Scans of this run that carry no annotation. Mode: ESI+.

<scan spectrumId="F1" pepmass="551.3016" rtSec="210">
<masses>155.1192 200.1392 201.1410 213.1190 215.1391 228.1332 229.1553 326.2068 327.2091 437.7389</masses>
<heights>0.06 0.49 0.05 0.07 0.41 0.27 0.18 1.00 0.11 0.09</heights>
</scan>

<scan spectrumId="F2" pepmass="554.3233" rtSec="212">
<masses>86.0970 195.1139 199.1450 200.1409 229.1544 230.1581 263.1382 326.2071 327.2105 360.1925</masses>
<heights>0.08 0.09 0.09 0.32 0.85 0.10 1.00 0.82 0.19 0.65</heights>
</scan>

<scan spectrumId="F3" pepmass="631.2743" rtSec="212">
<masses>147.0767 183.0911 184.0773 188.0694 215.1382 229.0974 230.1017 241.0820 258.1088 328.1596</masses>
<heights>0.10 0.10 0.23 0.07 0.06 1.00 0.18 0.15 0.27 0.05</heights>
</scan>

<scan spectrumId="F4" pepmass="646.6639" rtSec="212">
<masses>120.0812 215.1386 229.1541 230.1135 266.1254 323.1703 331.1625 428.2138 429.2136 644.0169</masses>
<heights>0.25 0.25 0.22 0.20 0.16 0.47 0.32 1.00 0.28 0.36</heights>
</scan>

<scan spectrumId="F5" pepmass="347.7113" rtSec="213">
<masses>114.0906 128.1039 130.0533 146.0955 192.0985 199.1808 227.1742 244.1309 245.1308 255.1709</masses>
<heights>0.24 0.12 0.19 0.10 0.12 0.11 1.00 0.40 0.10 0.84</heights>
</scan>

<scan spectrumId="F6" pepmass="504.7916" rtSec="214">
<masses>169.1337 197.1287 213.0870 215.1399 226.1180 230.1132 231.1162 325.1903 339.2027 468.2462</masses>
<heights>0.05 0.07 0.18 0.12 0.16 1.00 0.13 0.08 0.13 0.13</heights>
</scan>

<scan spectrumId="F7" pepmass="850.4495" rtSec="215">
<masses>201.1345 229.1325 230.1160 244.1308 257.1261 377.2191 411.2005 621.3400 622.3508 850.4441</masses>
<heights>0.16 0.17 0.40 0.15 0.37 0.26 0.26 0.59 0.20 1.00</heights>
</scan>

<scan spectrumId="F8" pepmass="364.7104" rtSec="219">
<masses>116.0721 155.0771 157.1031 218.0965 221.1002 229.1563 239.1122 256.1381 308.1751 353.1969</masses>
<heights>0.51 0.23 0.25 0.21 0.32 0.92 0.20 1.00 0.33 0.47</heights>
</scan>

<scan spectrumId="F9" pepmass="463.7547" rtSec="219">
<masses>169.1360 197.1276 217.1321 227.1037 245.1130 246.1172 342.1802 358.2112 441.2491 455.2675</masses>
<heights>0.10 0.19 0.15 0.11 1.00 0.09 0.11 0.09 0.08 0.14</heights>
</scan>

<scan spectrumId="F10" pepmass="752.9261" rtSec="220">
<masses>215.1389 316.1870 344.1830 453.2445 489.2324 635.3481 636.3552 653.3577 654.3647 751.3658</masses>
<heights>1.00 0.13 0.13 0.19 0.16 0.21 0.12 0.78 0.33 0.46</heights>
</scan>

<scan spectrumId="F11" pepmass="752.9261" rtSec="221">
<masses>215.1389 316.1870 344.1814 453.2419 489.2348 635.3464 636.3476 653.3626 654.3627 751.3679</masses>
<heights>1.00 0.25 0.13 0.20 0.13 0.18 0.16 0.89 0.28 0.30</heights>
</scan>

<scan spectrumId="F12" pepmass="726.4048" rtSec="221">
<masses>230.1134 231.1139 257.1510 285.1436 337.2227 365.2133 398.2285 399.2286 480.2796 497.2936</masses>
<heights>1.00 0.12 0.10 0.50 0.11 0.14 0.38 0.11 0.19 0.12</heights>
</scan>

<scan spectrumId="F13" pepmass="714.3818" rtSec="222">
<masses>173.1267 215.1380 229.1564 230.1100 244.1281 326.2072 615.3118 616.3095 711.4157 714.3799</masses>
<heights>0.03 0.04 0.06 0.05 0.06 0.04 0.14 0.05 0.03 1.00</heights>
</scan>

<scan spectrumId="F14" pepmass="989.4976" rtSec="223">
<masses>212.1049 229.1542 230.1187 428.2143 440.2489 441.2520 530.2888 550.2468 551.2489 989.4993</masses>
<heights>0.15 0.40 0.05 0.06 1.00 0.22 0.07 0.14 0.05 0.25</heights>
</scan>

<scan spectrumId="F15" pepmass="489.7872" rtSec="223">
<masses>116.0694 173.1284 201.1246 226.1202 229.1552 326.2067 327.2103 340.1596 341.1638 453.2435</masses>
<heights>0.11 0.43 0.13 0.22 1.00 0.75 0.18 0.51 0.09 0.23</heights>
</scan>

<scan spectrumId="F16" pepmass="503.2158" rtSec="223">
<masses>130.0649 173.1292 183.0928 184.0771 185.0808 188.0707 199.1091 213.0895 229.0975 230.1053</masses>
<heights>0.12 0.06 0.17 0.66 0.08 0.13 0.07 0.05 1.00 0.20</heights>
</scan>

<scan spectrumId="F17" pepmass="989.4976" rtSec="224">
<masses>212.1010 229.1566 230.1106 437.1594 440.2500 441.2567 530.3016 550.2536 618.2936 989.4858</masses>
<heights>0.09 0.31 0.08 0.08 1.00 0.25 0.09 0.11 0.10 0.22</heights>
</scan>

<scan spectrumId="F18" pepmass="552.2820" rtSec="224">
<masses>116.0697 183.1475 211.1457 215.1395 296.1341 324.1233 342.1362 439.1958 440.1992 552.2760</masses>
<heights>0.12 0.12 0.12 0.18 0.15 0.12 0.18 1.00 0.23 0.96</heights>
</scan>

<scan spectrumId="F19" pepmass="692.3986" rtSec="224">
<masses>211.1424 215.1363 217.1313 223.1536 229.1532 230.1605 244.1300 251.1532 255.1702 364.2354</masses>
<heights>0.24 0.57 0.15 0.35 1.00 0.17 0.61 0.30 0.16 0.16</heights>
</scan>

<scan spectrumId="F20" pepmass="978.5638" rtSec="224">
<masses>229.1521 326.2070 327.2031 453.2463 530.2957 650.2797 653.3604 654.3688 975.4809 978.5681</masses>
<heights>0.19 1.00 0.23 0.20 0.22 0.18 0.61 0.20 0.35 0.37</heights>
</scan>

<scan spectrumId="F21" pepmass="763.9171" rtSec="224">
<masses>215.1388 216.1408 229.1548 230.1129 245.1294 326.2126 453.2485 530.2961 653.3699 747.3431</masses>
<heights>1.00 0.19 0.34 0.24 0.12 0.14 0.14 0.20 0.34 0.14</heights>
</scan>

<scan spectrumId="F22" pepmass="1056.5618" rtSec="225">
<masses>230.1119 397.2079 530.2959 610.3138 625.3110 838.4425 839.4378 843.4407 844.4412 1056.5580</masses>
<heights>0.16 0.12 0.23 0.14 0.12 0.12 0.11 0.60 0.21 1.00</heights>
</scan>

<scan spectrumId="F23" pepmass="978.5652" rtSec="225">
<masses>229.1555 326.2064 327.2093 635.3433 650.2792 653.3615 654.3566 975.4781 976.4803 978.5602</masses>
<heights>0.18 1.00 0.14 0.16 0.19 0.29 0.15 0.24 0.21 0.29</heights>
</scan>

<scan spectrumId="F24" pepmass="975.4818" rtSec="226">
<masses>326.2059 509.1990 600.3405 635.3491 636.3318 650.2763 651.2701 653.3595 654.3483 975.4782</masses>
<heights>1.00 0.17 0.17 0.22 0.17 0.32 0.14 0.49 0.16 0.51</heights>
</scan>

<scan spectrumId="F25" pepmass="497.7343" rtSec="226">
<masses>116.0709 136.0765 230.1124 233.1275 244.0904 245.1091 248.0828 358.1425 359.1217 478.1968</masses>
<heights>1.00 0.38 0.12 0.27 0.12 0.10 0.10 0.13 0.28 0.12</heights>
</scan>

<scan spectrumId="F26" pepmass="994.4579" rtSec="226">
<masses>261.1232 376.1868 377.1869 489.2729 506.1914 618.2869 619.2736 620.2803 879.3939 994.4475</masses>
<heights>0.49 1.00 0.24 0.24 0.15 0.24 0.70 0.18 0.22 0.37</heights>
</scan>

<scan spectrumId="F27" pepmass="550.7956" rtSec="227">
<masses>136.0753 213.0860 230.1136 231.1154 235.1436 245.1275 263.1395 337.2233 338.2278 365.2175</masses>
<heights>0.08 0.08 1.00 0.11 0.11 0.07 0.07 0.19 0.05 0.20</heights>
</scan>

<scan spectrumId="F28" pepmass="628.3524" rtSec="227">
<masses>155.0807 183.1484 217.1328 229.1549 230.1556 245.1304 270.1434 286.1767 383.2285 384.2302</masses>
<heights>0.29 0.09 0.29 1.00 0.10 0.16 0.08 0.37 0.64 0.26</heights>
</scan>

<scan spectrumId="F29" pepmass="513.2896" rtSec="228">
<masses>171.1492 199.1438 245.1134 246.1167 342.1797 427.2689 455.2649 456.2675 472.2905 486.2693</masses>
<heights>0.22 0.12 1.00 0.13 0.16 0.08 0.19 0.06 0.09 0.06</heights>
</scan>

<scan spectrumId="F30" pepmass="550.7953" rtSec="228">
<masses>136.0749 213.0868 217.1327 230.1130 231.1153 235.1437 245.1267 263.1372 337.2231 365.2180</masses>
<heights>0.09 0.08 0.07 1.00 0.10 0.13 0.06 0.09 0.18 0.19</heights>
</scan>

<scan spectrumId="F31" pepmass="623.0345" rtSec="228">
<masses>393.9700 413.9765 415.9714 455.9846 475.9932 477.9881 540.0056 541.0081 558.0145 623.0300</masses>
<heights>0.12 0.10 0.12 0.12 0.14 0.27 0.75 0.09 0.19 1.00</heights>
</scan>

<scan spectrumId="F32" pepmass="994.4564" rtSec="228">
<masses>261.1264 376.1866 377.1903 506.1933 591.2830 601.2651 618.2871 619.2769 620.2765 994.4560</masses>
<heights>0.26 1.00 0.28 0.22 0.12 0.12 0.10 0.46 0.20 0.35</heights>
</scan>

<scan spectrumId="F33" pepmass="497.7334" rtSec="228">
<masses>116.0693 133.0615 136.0746 185.0516 213.1244 229.1524 233.1257 248.0903 279.1325 359.1146</masses>
<heights>1.00 0.14 0.65 0.14 0.14 0.21 0.44 0.18 0.25 0.20</heights>
</scan>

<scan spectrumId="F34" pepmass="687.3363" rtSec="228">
<masses>212.1029 213.1240 217.0819 229.1535 230.1141 230.1568 288.1169 440.2484 619.2658 685.3750</masses>
<heights>0.20 0.19 0.11 1.00 0.12 0.09 0.16 0.19 0.08 0.13</heights>
</scan>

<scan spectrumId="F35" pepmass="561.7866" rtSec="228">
<masses>136.0761 217.1322 230.1135 231.1160 235.1446 245.1234 263.1371 337.2239 360.1933 365.2179</masses>
<heights>0.46 0.31 1.00 0.16 0.52 0.32 0.29 0.15 0.09 0.16</heights>
</scan>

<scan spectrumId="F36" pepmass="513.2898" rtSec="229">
<masses>171.1495 199.1443 245.1134 246.1171 342.1813 427.2703 455.2657 456.2685 472.2920 486.2714</masses>
<heights>0.19 0.10 1.00 0.10 0.13 0.07 0.20 0.06 0.11 0.05</heights>
</scan>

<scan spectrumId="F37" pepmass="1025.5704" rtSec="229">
<masses>373.1714 583.3234 653.4005 781.4581 782.4611 783.4640 827.4273 828.4313 829.4351 1025.5646</masses>
<heights>0.05 0.09 0.05 0.34 0.16 0.04 0.62 0.30 0.09 1.00</heights>
</scan>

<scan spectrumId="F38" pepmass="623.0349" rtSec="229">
<masses>393.9698 413.9762 415.9702 455.9864 475.9923 477.9895 540.0056 541.0072 558.0170 623.0319</masses>
<heights>0.14 0.09 0.12 0.16 0.19 0.27 0.88 0.12 0.28 1.00</heights>
</scan>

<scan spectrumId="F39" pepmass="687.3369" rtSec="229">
<masses>212.1039 213.1214 217.0832 229.1547 230.1137 230.1584 288.1195 440.2505 441.2507 619.2762</masses>
<heights>0.12 0.06 0.12 1.00 0.04 0.12 0.11 0.32 0.08 0.04</heights>
</scan>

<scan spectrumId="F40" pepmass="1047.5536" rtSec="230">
<masses>229.1569 230.1078 341.1767 428.2092 440.2522 506.1885 885.0350 994.4453 1032.1832 1047.5447</masses>
<heights>0.06 0.13 0.06 0.15 0.09 0.09 0.06 0.08 0.06 1.00</heights>
</scan>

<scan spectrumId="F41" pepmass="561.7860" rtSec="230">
<masses>136.0766 217.1322 229.1590 230.1128 231.1169 235.1442 245.1255 263.1373 337.2218 365.2199</masses>
<heights>0.49 0.39 0.08 1.00 0.14 0.55 0.21 0.34 0.12 0.14</heights>
</scan>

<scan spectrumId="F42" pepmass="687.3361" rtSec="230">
<masses>212.1026 217.0816 229.1545 230.1578 288.1184 343.1986 440.2493 441.2524 534.2159 647.3065</masses>
<heights>0.13 0.13 1.00 0.12 0.11 0.05 0.36 0.10 0.05 0.05</heights>
</scan>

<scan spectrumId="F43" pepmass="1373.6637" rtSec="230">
<masses>440.2471 441.2661 553.3535 898.3796 934.4047 935.4059 1086.5552 1373.6515</masses>
<heights>0.16 0.07 0.04 0.03 0.15 0.07 0.05 1.00</heights>
</scan>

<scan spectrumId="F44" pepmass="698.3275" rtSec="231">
<masses>212.1008 217.0838 229.1537 230.1576 288.1157 440.2497 441.2488 462.2316 553.3371 698.3303</masses>
<heights>0.10 0.25 1.00 0.11 0.17 0.26 0.10 0.05 0.04 0.03</heights>
</scan>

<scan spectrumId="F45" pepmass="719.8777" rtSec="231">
<masses>120.0814 212.1430 229.1517 230.1106 231.1182 244.1289 323.1677 331.1585 428.2148 429.2208</masses>
<heights>0.18 0.20 0.42 0.28 0.21 0.26 0.16 0.19 1.00 0.23</heights>
</scan>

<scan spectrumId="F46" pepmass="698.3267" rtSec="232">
<masses>212.1037 215.1364 217.0797 218.0872 229.1542 244.1313 245.1359 326.2071 376.2144 440.2520</masses>
<heights>0.23 0.20 0.41 0.11 1.00 0.17 0.11 0.09 0.09 0.22</heights>
</scan>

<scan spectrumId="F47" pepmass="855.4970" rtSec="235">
<masses>230.1127 244.1303 298.1773 341.1864 360.1924 361.1929 397.2472 398.2383 496.3103 855.4869</masses>
<heights>0.12 0.11 0.09 0.17 1.00 0.32 0.27 0.09 0.37 0.26</heights>
</scan>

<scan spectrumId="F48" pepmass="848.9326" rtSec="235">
<masses>215.1385 229.1622 230.1127 244.1345 245.1125 341.1797 342.1886 488.2473 527.2882 644.0228</masses>
<heights>0.07 0.07 0.14 0.10 0.11 1.00 0.20 0.06 0.08 0.06</heights>
</scan>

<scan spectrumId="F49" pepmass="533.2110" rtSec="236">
<masses>104.0540 146.0265 148.0211 183.1451 229.0658 229.1547 230.1081 230.1606 277.0683 278.0626</masses>
<heights>0.09 0.64 0.07 0.12 0.28 1.00 0.08 0.20 0.23 0.07</heights>
</scan>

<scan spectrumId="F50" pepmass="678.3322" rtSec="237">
<masses>116.0721 199.0713 213.1219 229.1526 244.1229 270.1074 341.1823 440.2511 534.2208 647.2873</masses>
<heights>0.13 0.21 0.50 1.00 0.15 0.29 0.33 0.32 0.12 0.20</heights>
</scan>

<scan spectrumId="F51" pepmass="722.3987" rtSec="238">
<masses>102.0566 116.0716 212.1031 229.1520 230.1131 230.1611 244.1319 428.2124 440.2491 722.3937</masses>
<heights>0.10 0.13 0.14 0.51 0.24 0.17 0.15 0.27 0.46 1.00</heights>
</scan>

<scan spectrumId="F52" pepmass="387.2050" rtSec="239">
<masses>130.0633 146.0610 156.0781 183.0925 184.0756 185.0761 188.0745 194.0597 229.0965 230.1032</masses>
<heights>0.13 0.24 0.09 0.81 1.00 0.17 0.12 0.08 0.37 0.20</heights>
</scan>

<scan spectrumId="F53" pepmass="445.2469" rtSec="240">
<masses>136.0766 155.0820 217.1342 229.1558 235.1427 245.1278 263.1383 286.1773 383.2296 399.2080</masses>
<heights>1.00 0.30 0.29 0.67 0.44 0.37 0.20 0.30 0.44 0.25</heights>
</scan>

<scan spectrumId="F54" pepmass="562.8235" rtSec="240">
<masses>171.1461 199.1050 199.1430 227.0999 229.1120 245.1109 342.1790 344.1800 345.1868 455.2626</masses>
<heights>0.30 0.30 0.47 0.61 0.18 0.60 0.17 1.00 0.20 0.23</heights>
</scan>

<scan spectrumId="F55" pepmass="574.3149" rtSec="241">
<masses>171.1496 199.1080 199.1440 227.1039 230.1143 344.1811 426.2197 474.7454 475.2477 475.7484</masses>
<heights>0.54 0.10 0.38 0.18 0.16 0.34 0.12 1.00 0.49 0.13</heights>
</scan>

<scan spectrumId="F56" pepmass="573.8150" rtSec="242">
<masses>171.1490 199.1079 199.1440 227.1020 230.1152 344.1820 426.2173 455.2643 474.7438 475.2455</masses>
<heights>0.80 0.14 0.62 0.21 0.14 0.50 0.20 0.14 1.00 0.65</heights>
</scan>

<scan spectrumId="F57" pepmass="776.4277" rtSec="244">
<masses>229.1543 230.1133 244.1277 245.1118 246.1160 583.3221 626.3628 707.4076 725.4189 726.4358</masses>
<heights>0.07 0.19 0.09 1.00 0.06 0.10 0.10 0.09 0.26 0.06</heights>
</scan>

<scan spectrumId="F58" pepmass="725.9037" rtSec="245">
<masses>230.1122 244.1267 245.1123 246.1194 426.2408 583.3246 606.3613 624.3745 625.3815 626.3731</masses>
<heights>0.09 0.13 1.00 0.13 0.06 0.11 0.09 0.22 0.09 0.06</heights>
</scan>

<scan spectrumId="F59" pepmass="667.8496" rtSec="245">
<masses>213.0979 229.1531 230.1180 244.1301 245.1146 341.1815 342.1851 473.2748 583.3238 622.0353</masses>
<heights>0.09 0.08 0.06 0.13 0.31 0.29 0.07 1.00 0.11 0.15</heights>
</scan>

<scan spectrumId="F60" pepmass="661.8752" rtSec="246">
<masses>148.0595 230.1131 245.1130 246.1150 298.1767 397.2397 496.3123 497.3184 583.3223 584.3229</masses>
<heights>0.03 0.05 1.00 0.13 0.04 0.06 0.07 0.03 0.12 0.06</heights>
</scan>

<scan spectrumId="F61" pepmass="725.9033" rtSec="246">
<masses>230.1125 244.1299 245.1124 246.1165 356.1402 525.3088 583.3231 606.3664 624.3750 625.3781</masses>
<heights>0.11 0.05 1.00 0.12 0.04 0.07 0.12 0.05 0.27 0.16</heights>
</scan>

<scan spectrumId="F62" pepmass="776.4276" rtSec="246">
<masses>229.1508 230.1117 245.1115 246.1160 583.3221 584.3325 626.3468 707.4120 725.4114 726.4115</masses>
<heights>0.07 0.17 1.00 0.14 0.13 0.05 0.05 0.05 0.20 0.12</heights>
</scan>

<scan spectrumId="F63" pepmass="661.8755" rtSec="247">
<masses>242.1498 245.1134 246.1162 355.1584 397.2442 455.2648 496.3129 497.3163 583.3227 584.3250</masses>
<heights>0.03 1.00 0.10 0.03 0.05 0.03 0.13 0.03 0.12 0.05</heights>
</scan>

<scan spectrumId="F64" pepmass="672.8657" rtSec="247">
<masses>199.1065 245.1123 246.1161 298.1744 397.2455 473.2776 474.2786 496.3171 497.3237 583.3273</masses>
<heights>0.09 1.00 0.13 0.17 0.16 0.46 0.17 0.13 0.07 0.06</heights>
</scan>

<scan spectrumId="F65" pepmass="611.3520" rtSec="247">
<masses>197.1288 201.1278 245.1115 246.1161 296.1973 342.1802 344.1800 355.1628 395.2597 583.3242</masses>
<heights>0.04 0.07 1.00 0.17 0.12 0.08 0.05 0.05 0.06 0.16</heights>
</scan>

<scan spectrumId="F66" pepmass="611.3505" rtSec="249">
<masses>116.0701 197.1291 212.1277 227.0977 245.1100 246.1092 296.1923 395.2588 455.2621 583.3106</masses>
<heights>0.07 0.12 0.07 0.07 1.00 0.10 0.19 0.07 0.07 0.09</heights>
</scan>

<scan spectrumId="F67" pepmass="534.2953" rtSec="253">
<masses>185.1688 213.1552 229.1595 241.1576 245.1110 246.1169 342.1798 343.1782 455.2631 472.2935</masses>
<heights>0.07 0.14 0.13 0.11 1.00 0.07 0.15 0.08 0.12 0.07</heights>
</scan>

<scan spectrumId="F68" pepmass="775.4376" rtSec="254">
<masses>227.1017 229.1568 344.1781 345.1941 508.2893 525.3091 583.3228 606.3589 624.3719 625.3804</masses>
<heights>0.09 0.09 1.00 0.12 0.12 0.13 0.15 0.12 0.58 0.08</heights>
</scan>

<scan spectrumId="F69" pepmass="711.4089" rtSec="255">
<masses>199.1092 227.1022 326.1738 344.1816 345.1851 397.2454 496.3130 497.3213 583.3251 584.3287</masses>
<heights>0.08 0.29 0.05 1.00 0.18 0.07 0.19 0.07 0.17 0.05</heights>
</scan>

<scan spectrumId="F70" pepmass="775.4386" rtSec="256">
<masses>215.1387 227.0987 245.1071 344.1805 345.1844 408.2248 583.3282 607.3643 624.3691 625.3705</masses>
<heights>0.11 0.13 0.11 1.00 0.25 0.13 0.17 0.12 0.46 0.16</heights>
</scan>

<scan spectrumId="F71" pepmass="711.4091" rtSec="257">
<masses>199.1061 227.1020 229.1183 247.1288 344.1808 345.1835 397.2422 496.3140 497.3142 583.3279</masses>
<heights>0.05 0.22 0.04 0.05 1.00 0.22 0.12 0.20 0.06 0.12</heights>
</scan>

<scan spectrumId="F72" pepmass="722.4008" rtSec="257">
<masses>227.1016 298.1793 344.1801 345.1874 346.1866 397.2449 496.3147 497.3166 583.3185 722.3967</masses>
<heights>0.27 0.18 1.00 0.17 0.10 0.44 0.22 0.15 0.09 0.10</heights>
</scan>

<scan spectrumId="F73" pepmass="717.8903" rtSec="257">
<masses>229.1535 245.1129 344.1803 409.2060 496.3134 508.2784 583.3248 584.3215 607.3433 608.3525</masses>
<heights>0.16 1.00 0.45 0.13 0.11 0.24 0.27 0.14 0.12 0.09</heights>
</scan>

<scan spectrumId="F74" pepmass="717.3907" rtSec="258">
<masses>245.1121 246.1156 344.1816 409.2030 480.2849 508.2751 509.2939 583.3222 584.3228 607.3422</masses>
<heights>1.00 0.08 0.08 0.19 0.10 0.39 0.08 0.27 0.14 0.26</heights>
</scan>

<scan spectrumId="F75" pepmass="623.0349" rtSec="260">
<masses>393.9700 413.9762 415.9737 455.9895 475.9944 477.9881 540.0054 541.0103 558.0157 623.0306</masses>
<heights>0.18 0.13 0.15 0.17 0.24 0.44 1.00 0.12 0.30 0.97</heights>
</scan>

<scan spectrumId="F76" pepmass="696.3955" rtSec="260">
<masses>200.1396 228.1346 245.1120 246.1129 342.1820 373.1846 427.2710 455.2581 583.3240 584.3312</masses>
<heights>0.30 0.15 1.00 0.12 0.14 0.10 0.08 0.11 0.24 0.16</heights>
</scan>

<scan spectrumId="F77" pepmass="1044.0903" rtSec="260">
<masses>230.1058 245.1128 246.1170 373.1732 486.2617 583.3258 584.3243 827.4308 828.4456 829.4581</masses>
<heights>0.05 1.00 0.30 0.18 0.04 0.14 0.09 0.32 0.12 0.05</heights>
</scan>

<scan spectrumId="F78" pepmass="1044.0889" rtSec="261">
<masses>245.1135 246.1180 373.1713 486.2516 583.3243 584.3318 827.4312 828.4287 829.4345 926.4901</masses>
<heights>1.00 0.09 0.09 0.04 0.09 0.06 0.33 0.16 0.03 0.04</heights>
</scan>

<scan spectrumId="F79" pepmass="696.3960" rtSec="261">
<masses>197.1272 200.1401 201.1416 228.1358 245.1142 342.1778 373.1759 455.2703 583.3237 584.3264</masses>
<heights>0.05 0.29 0.07 0.15 1.00 0.08 0.07 0.10 0.22 0.08</heights>
</scan>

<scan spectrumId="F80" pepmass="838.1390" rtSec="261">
<masses>227.1079 245.1145 246.1171 344.1828 453.2382 455.2668 472.2817 583.3150 644.0031 653.3655</masses>
<heights>0.06 1.00 0.20 0.06 0.06 0.07 0.05 0.08 0.05 0.13</heights>
</scan>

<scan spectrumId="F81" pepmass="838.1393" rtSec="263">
<masses>245.1130 246.1183 395.2708 583.3296 584.3271 637.3506 653.3589 654.3637 827.4218 828.4353</masses>
<heights>1.00 0.10 0.05 0.10 0.08 0.04 0.16 0.06 0.10 0.07</heights>
</scan>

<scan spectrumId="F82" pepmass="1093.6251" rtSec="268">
<masses>344.1819 345.1890 472.2229 473.2397 586.3137 644.0098 865.4734 926.4966 927.4980 928.5094</masses>
<heights>1.00 0.17 0.06 0.06 0.10 0.06 0.07 0.48 0.28 0.14</heights>
</scan>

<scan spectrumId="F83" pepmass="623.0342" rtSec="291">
<masses>393.9711 413.9782 415.9731 455.9868 475.9915 477.9904 540.0071 541.0115 558.0204 623.0328</masses>
<heights>0.21 0.10 0.15 0.18 0.16 0.40 0.99 0.13 0.29 1.00</heights>
</scan>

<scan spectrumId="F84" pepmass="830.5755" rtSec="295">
<masses>353.2468 354.2524 371.2571 372.2686 389.2687 390.2748 407.2799 424.3074 425.3126 429.2644</masses>
<heights>1.00 0.21 0.38 0.13 0.92 0.20 0.24 0.57 0.15 0.20</heights>
</scan>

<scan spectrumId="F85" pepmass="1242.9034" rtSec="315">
<masses>373.2722 426.3205 427.3241 817.5795 818.5826 819.5879 834.6072 835.6100 836.6125 839.5621</masses>
<heights>0.15 0.92 0.25 1.00 0.52 0.15 0.51 0.27 0.07 0.13</heights>
</scan>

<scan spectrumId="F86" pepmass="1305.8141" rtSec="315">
<masses>489.2321 490.2356 491.2328 839.5627 840.5690 841.5814 897.5223 898.5244 899.5225 900.5157</masses>
<heights>0.52 0.15 0.19 0.19 0.21 0.12 1.00 0.50 0.38 0.13</heights>
</scan>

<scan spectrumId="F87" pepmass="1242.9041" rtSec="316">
<masses>373.2695 426.3203 427.3238 817.5829 818.5821 819.5875 834.6071 835.6116 836.6105 839.5624</masses>
<heights>0.14 1.00 0.26 0.85 0.48 0.11 0.32 0.24 0.08 0.19</heights>
</scan>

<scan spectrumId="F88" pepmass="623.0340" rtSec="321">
<masses>351.9618 393.9736 413.9784 415.9781 455.9911 475.9955 477.9930 540.0106 558.0219 623.0394</masses>
<heights>0.10 0.23 0.15 0.17 0.20 0.19 0.42 1.00 0.33 0.99</heights>
</scan>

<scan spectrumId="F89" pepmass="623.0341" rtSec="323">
<masses>331.9544 393.9717 415.9755 455.9900 475.9968 477.9910 540.0066 541.0072 558.0185 623.0316</masses>
<heights>0.10 0.16 0.12 0.14 0.21 0.38 0.87 0.09 0.28 1.00</heights>
</scan>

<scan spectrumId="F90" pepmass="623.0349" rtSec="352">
<masses>331.9545 393.9708 415.9745 455.9863 475.9933 477.9888 540.0051 541.0079 558.0167 623.0318</masses>
<heights>0.13 0.17 0.17 0.16 0.19 0.35 1.00 0.18 0.30 0.86</heights>
</scan>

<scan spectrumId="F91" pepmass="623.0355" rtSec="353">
<masses>331.9544 393.9714 415.9758 455.9897 475.9946 477.9909 540.0071 541.0104 558.0166 623.0339</masses>
<heights>0.13 0.19 0.12 0.16 0.20 0.42 0.99 0.10 0.30 1.00</heights>
</scan>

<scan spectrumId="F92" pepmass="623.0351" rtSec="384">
<masses>393.9685 413.9758 415.9745 455.9906 475.9957 477.9886 540.0082 541.0086 558.0148 623.0325</masses>
<heights>0.18 0.13 0.15 0.16 0.25 0.38 1.00 0.12 0.29 0.88</heights>
</scan>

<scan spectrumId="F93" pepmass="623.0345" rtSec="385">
<masses>393.9697 413.9796 415.9736 455.9879 475.9931 477.9901 540.0078 541.0067 558.0179 623.0319</masses>
<heights>0.24 0.16 0.16 0.23 0.25 0.44 0.95 0.10 0.38 1.00</heights>
</scan>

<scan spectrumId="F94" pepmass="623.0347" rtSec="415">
<masses>393.9707 413.9764 415.9726 455.9904 475.9944 477.9892 540.0079 541.0068 558.0149 623.0305</masses>
<heights>0.18 0.13 0.13 0.13 0.18 0.34 0.83 0.12 0.29 1.00</heights>
</scan>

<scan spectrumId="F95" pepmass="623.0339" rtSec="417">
<masses>331.9518 393.9700 415.9700 455.9875 475.9926 477.9901 540.0047 541.0111 558.0161 623.0323</masses>
<heights>0.09 0.21 0.13 0.17 0.18 0.40 0.97 0.12 0.33 1.00</heights>
</scan>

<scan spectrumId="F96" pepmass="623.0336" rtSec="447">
<masses>393.9720 413.9759 415.9724 455.9915 475.9949 477.9907 540.0075 541.0102 558.0171 623.0326</masses>
<heights>0.23 0.13 0.18 0.19 0.22 0.44 1.00 0.11 0.34 0.95</heights>
</scan>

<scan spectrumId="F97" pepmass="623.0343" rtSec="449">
<masses>393.9713 413.9756 415.9744 455.9879 475.9947 477.9914 540.0062 541.0080 558.0156 623.0325</masses>
<heights>0.25 0.16 0.14 0.24 0.17 0.36 1.00 0.13 0.31 0.92</heights>
</scan>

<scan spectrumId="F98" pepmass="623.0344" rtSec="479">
<masses>393.9706 413.9772 415.9749 455.9897 475.9962 477.9911 540.0080 541.0051 558.0161 623.0339</masses>
<heights>0.28 0.14 0.16 0.17 0.20 0.44 0.94 0.12 0.34 1.00</heights>
</scan>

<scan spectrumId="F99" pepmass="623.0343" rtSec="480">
<masses>393.9699 413.9737 415.9715 455.9870 475.9902 477.9885 540.0070 541.0098 558.0151 623.0321</masses>
<heights>0.17 0.09 0.13 0.21 0.16 0.35 0.92 0.12 0.31 1.00</heights>
</scan>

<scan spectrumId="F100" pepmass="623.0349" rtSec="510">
<masses>331.9542 393.9714 413.9749 415.9763 455.9855 475.9928 477.9907 540.0072 558.0167 623.0319</masses>
<heights>0.10 0.18 0.13 0.10 0.14 0.18 0.37 0.91 0.28 1.00</heights>
</scan>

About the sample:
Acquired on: maXis
Time: 24 h
Treatment: Cholic acid
Setting: bioreactor
Title: Bile Acid Bioreactor Samples
